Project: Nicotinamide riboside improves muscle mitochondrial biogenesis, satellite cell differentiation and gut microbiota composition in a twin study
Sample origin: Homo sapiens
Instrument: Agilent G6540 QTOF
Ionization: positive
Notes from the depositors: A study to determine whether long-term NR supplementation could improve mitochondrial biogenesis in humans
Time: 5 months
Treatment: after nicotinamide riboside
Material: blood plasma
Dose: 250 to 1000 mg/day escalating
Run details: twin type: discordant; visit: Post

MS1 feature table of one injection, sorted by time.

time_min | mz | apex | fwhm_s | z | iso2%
4.24 | 223.216 | 4.6e2 | 8 | - | -
4.24 | 529.217 | 3.8e2 | 5 | - | -
4.25 | 129.102 | 1.1e3 | 23 | - | -
4.25 | 103.054 | 8.8e2 | 4 | - | -
4.25 | 312.158 | 8.6e2 | 12 | - | -
4.25 | 425.366 | 8.1e2 | 14 | - | -
4.25 | 828.533 | 7.4e2 | 5 | - | -
4.25 | 496.339 | 6.2e2 | 9 | - | -
4.25 | 89.059 | 4.3e2 | 8 | - | -
4.25 | 209.135 | 4.3e2 | 4 | - | -
4.25 | 319.284 | 4.1e2 | 28 | - | -
4.25 | 107.069 | 4.0e2 | 4 | - | -
4.25 | 408.214 | 3.8e2 | 4 | - | -
4.26 | 243.134 | 8.2e2 | 6 | - | -
4.26 | 312.228 | 6.4e2 | 9 | - | -
4.26 | 272.233 | 4.6e2 | 10 | - | -
4.26 | 364.142 | 4.2e2 | 10 | - | -
4.26 | 222.110 | 4.1e2 | 5 | - | -
4.27 | 204.123 | 8.7e2 | 10 | - | -
4.27 | 351.330 | 6.3e2 | 22 | - | -
4.27 | 243.207 | 5.4e2 | 16 | - | -
4.28 | 428.337 | 8.8e2 | 24 | - | -
4.28 | 193.142 | 7.6e2 | 35 | - | -
4.28 | 363.309 | 6.5e2 | 7 | - | -
4.28 | 184.144 | 5.0e2 | 14 | - | -
4.28 | 280.241 | 4.1e2 | 5 | - | -
4.28 | 372.348 | 3.9e2 | 4 | - | -
4.29 | 392.288 | 7.8e2 | 6 | - | -
4.29 | 153.102 | 5.5e2 | 20 | - | -
4.29 | 223.154 | 4.9e2 | 17 | - | -
4.29 | 266.107 | 3.9e2 | 8 | - | -
4.30 | 384.346 | 1.4e3 | 8 | - | -
4.30 | 196.143 | 5.4e2 | 9 | - | -
4.30 | 469.432 | 5.2e2 | 2 | - | -
4.30 | 224.173 | 4.0e2 | 7 | - | -
4.31 | 337.143 | 1.8e3 | 5 | 1 | -
4.31 | 377.327 | 8.5e2 | 17 | - | -
4.31 | 168.122 | 8.4e2 | 29 | - | -
4.31 | 214.181 | 5.0e2 | 10 | - | -
4.32 | 244.191 | 1.2e3 | 20 | - | -
4.32 | 227.175 | 1.0e3 | 30 | - | -
4.32 | 172.097 | 1.0e3 | 4 | - | -
4.32 | 794.550 | 9.8e2 | 4 | 1 | -
4.32 | 394.164 | 9.2e2 | 4 | - | -
4.32 | 80.948 | 5.0e2 | 26 | - | -
4.32 | 256.175 | 4.6e2 | 14 | - | -
4.32 | 311.245 | 4.4e2 | 4 | - | -
4.32 | 285.300 | 3.9e2 | 5 | - | -
4.33 | 422.352 | 5.2e2 | 9 | - | -
4.33 | 330.096 | 3.8e2 | 5 | - | -
4.34 | 175.108 | 1.0e3 | 33 | - | -
4.34 | 128.081 | 4.0e2 | 12 | - | -
4.35 | 115.055 | 1.1e3 | 5 | - | -
4.35 | 336.313 | 8.9e2 | 11 | - | -
4.35 | 475.133 | 7.4e2 | 3 | - | -
4.35 | 245.051 | 7.2e2 | 2 | - | -
4.35 | 157.076 | 4.8e2 | 4 | - | -
4.35 | 454.210 | 4.1e2 | 4 | - | -
4.36 | 118.065 | 2.2e3 | 4 | - | -
4.36 | 192.066 | 1.8e3 | 4 | - | -
4.36 | 227.080 | 1.7e3 | 4 | - | -
4.36 | 117.057 | 1.3e3 | 3 | - | -
4.36 | 170.059 | 1.3e3 | 5 | - | -
4.36 | 142.065 | 1.2e3 | 4 | - | -
4.36 | 375.099 | 8.4e2 | 12 | - | -
4.36 | 432.120 | 7.1e2 | 5 | - | -
4.36 | 157.133 | 7.0e2 | 7 | - | -
4.36 | 702.164 | 5.6e2 | 2 | - | -
4.36 | 867.540 | 5.0e2 | 4 | - | -
4.36 | 354.338 | 4.5e2 | 6 | - | -
4.37 | 130.065 | 2.2e3 | 4 | - | -
4.37 | 359.125 | 9.1e2 | 29 | - | -
4.37 | 249.133 | 8.4e2 | 3 | - | -
4.37 | 158.083 | 8.1e2 | 4 | - | -
4.37 | 541.231 | 7.3e2 | 3 | - | -
4.37 | 170.129 | 7.0e2 | 13 | - | -
4.37 | 117.067 | 6.1e2 | 5 | - | -
4.37 | 145.099 | 5.9e2 | 8 | - | -
4.37 | 196.024 | 5.1e2 | 7 | - | -
4.37 | 446.133 | 4.4e2 | 9 | - | -
4.38 | 115.087 | 1.3e3 | 6 | - | -
4.38 | 408.181 | 6.0e2 | 10 | - | -
4.38 | 283.179 | 4.4e2 | 5 | - | -
4.38 | 402.099 | 4.1e2 | 12 | - | -
4.38 | 356.074 | 3.8e2 | 7 | - | -
4.39 | 210.160 | 7.1e2 | 22 | - | -
4.39 | 565.566 | 6.9e2 | 35 | - | -
4.40 | 72.081 | 8.9e2 | 4 | - | -
4.40 | 513.418 | 5.3e2 | 11 | - | -
4.40 | 295.211 | 4.4e2 | 29 | - | -
4.41 | 237.232 | 5.9e2 | 4 | - | -
4.41 | 234.223 | 4.1e2 | 7 | - | -
4.41 | 391.343 | 4.0e2 | 6 | - | -
4.42 | 339.345 | 1.2e3 | 21 | - | -
4.42 | 392.288 | 5.2e2 | 3 | - | -
4.43 | 242.222 | 6.3e2 | 12 | - | -
4.43 | 114.065 | 5.7e2 | 6 | - | -
4.43 | 202.180 | 5.2e2 | 22 | - | -
4.43 | 162.126 | 4.9e2 | 2 | - | -
4.43 | 289.293 | 4.2e2 | 18 | - | -
